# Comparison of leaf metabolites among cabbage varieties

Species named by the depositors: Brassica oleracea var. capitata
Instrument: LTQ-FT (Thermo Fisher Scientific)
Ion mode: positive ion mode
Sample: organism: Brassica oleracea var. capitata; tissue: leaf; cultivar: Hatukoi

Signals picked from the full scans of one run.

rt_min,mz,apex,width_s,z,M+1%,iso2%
50.54,1134.747,1.1e4,35,-,-,-
50.54,1118.795,9.6e3,42,-,-,-
50.54,684.468,9.1e3,14,-,-,-
50.54,610.296,8.7e3,37,-,-,-
50.57,1118.764,1.4e4,44,-,-,-
50.60,1114.847,2.5e4,26,-,-,-
50.60,1419.052,1.1e4,12,-,-,-
50.63,382.029,3.4e4,16,-,-,-
50.63,570.458,1.4e4,19,-,-,-
50.63,1024.785,1.3e4,57,-,-,-
50.63,1220.783,1.2e4,21,-,-,-
50.63,710.484,1.1e4,43,-,-,-
50.63,699.497,8.9e3,18,-,-,-
50.66,1084.692,3.5e4,102,-,-,-
50.66,308.000,3.3e4,12,-,-,-
50.66,768.526,1.2e4,37,-,-,-
50.66,1125.762,9.3e3,40,-,-,-
50.69,589.483,3.3e4,33,-,-,-
50.69,380.337,1.1e4,10,-,-,-
50.69,610.306,9.4e3,11,-,-,-
50.72,1359.810,1.3e4,31,-,-,-
50.72,703.213,1.2e4,10,-,-,-
50.72,773.519,1.2e4,26,-,-,-
50.72,723.439,7.7e3,9,-,-,-
50.75,751.537,1.8e4,42,-,-,-
50.75,726.479,1.3e4,21,-,-,-
50.75,1116.864,9.5e3,18,-,-,-
50.78,1139.578,1.4e4,63,1,68,-
50.78,590.486,1.3e4,24,-,-,-
50.78,768.547,1.2e4,29,-,-,-
50.80,919.654,1.6e4,55,-,-,-
50.80,359.751,1.1e4,31,-,-,-
50.80,829.579,1.1e4,16,-,-,-
50.80,497.111,8.6e3,50,-,-,-
50.80,1321.777,7.9e3,18,-,-,-
50.83,1023.783,1.6e4,36,-,-,-
50.83,1140.864,1.3e4,31,-,-,-
50.83,269.809,1.1e4,22,-,-,-
50.83,727.510,1.0e4,14,-,-,-
50.83,685.496,8.9e3,29,-,-,-
50.86,609.293,2.7e4,17,-,-,-
50.86,378.018,2.1e4,19,-,-,-
50.86,599.504,1.2e4,17,-,-,-
50.86,1127.693,1.1e4,34,-,-,-
50.89,999.784,1.9e4,29,-,-,-
50.89,811.401,1.5e4,55,-,-,-
50.89,1153.658,1.4e4,13,-,-,-
50.89,1061.516,1.2e4,18,-,-,-
50.89,713.512,1.1e4,42,-,-,-
50.89,702.475,9.5e3,141,-,-,-
50.89,726.327,8.2e3,26,-,-,-
50.92,997.766,4.8e4,194,-,-,-
50.92,1062.509,2.0e4,34,-,-,-
50.92,1019.751,1.9e4,29,-,-,-
50.92,1036.777,1.6e4,38,-,-,-
50.92,1123.794,1.3e4,24,-,-,-
50.92,728.486,7.6e3,20,-,-,-
50.94,828.657,1.7e4,45,-,-,-
50.94,1310.052,1.4e4,45,-,-,-
50.94,738.479,1.3e4,7,-,-,-
50.94,608.268,1.1e4,19,-,-,-
50.94,1021.767,9.4e3,15,-,-,-
50.94,609.237,9.2e3,33,-,-,-
50.94,851.253,8.5e3,22,-,-,-
50.97,810.400,3.0e4,8,-,-,-
50.97,721.453,1.4e4,12,-,-,-
50.97,925.272,7.8e3,24,-,-,-
51.00,780.555,4.7e4,83,-,-,-
51.00,998.770,3.0e4,61,-,-,-
51.00,1320.775,2.4e4,78,-,-,-
51.00,730.539,1.7e4,83,-,-,-
51.00,610.211,1.1e4,52,-,-,-
51.03,280.263,1.6e4,12,-,-,-
51.03,378.018,1.5e4,10,-,-,-
51.03,1316.743,1.3e4,22,-,-,-
51.06,382.029,3.6e4,22,-,-,-
51.06,309.997,2.8e4,12,-,-,-
51.06,702.537,1.5e4,24,-,-,-
51.06,1020.754,1.2e4,40,-,-,-
51.06,630.191,1.1e4,15,-,-,-
51.06,610.274,9.5e3,7,-,-,-
51.08,1293.757,3.7e4,162,-,-,-
51.08,612.208,1.5e4,107,-,-,-
51.11,1319.771,2.8e4,126,-,-,-
51.11,269.814,9.9e3,27,-,-,-
51.14,309.997,3.3e4,16,-,-,-
51.14,683.465,1.2e4,73,-,-,-
51.14,818.917,1.1e4,19,-,-,-
51.17,1100.715,3.7e4,211,-,-,-
51.17,732.500,1.6e4,33,-,-,-
51.17,223.499,1.1e4,14,-,-,-
51.17,1311.063,1.0e4,14,-,-,-
51.20,381.035,5.3e4,33,-,-,-
51.20,1015.796,2.5e4,99,-,-,-
51.20,376.021,2.5e4,36,-,-,-
51.20,1085.695,1.0e4,17,-,-,-
51.20,865.526,8.9e3,11,-,-,-
51.20,1102.771,7.8e3,43,-,-,-
51.23,336.326,4.4e4,12,-,-,-
51.23,1124.721,3.9e4,18,-,-,-
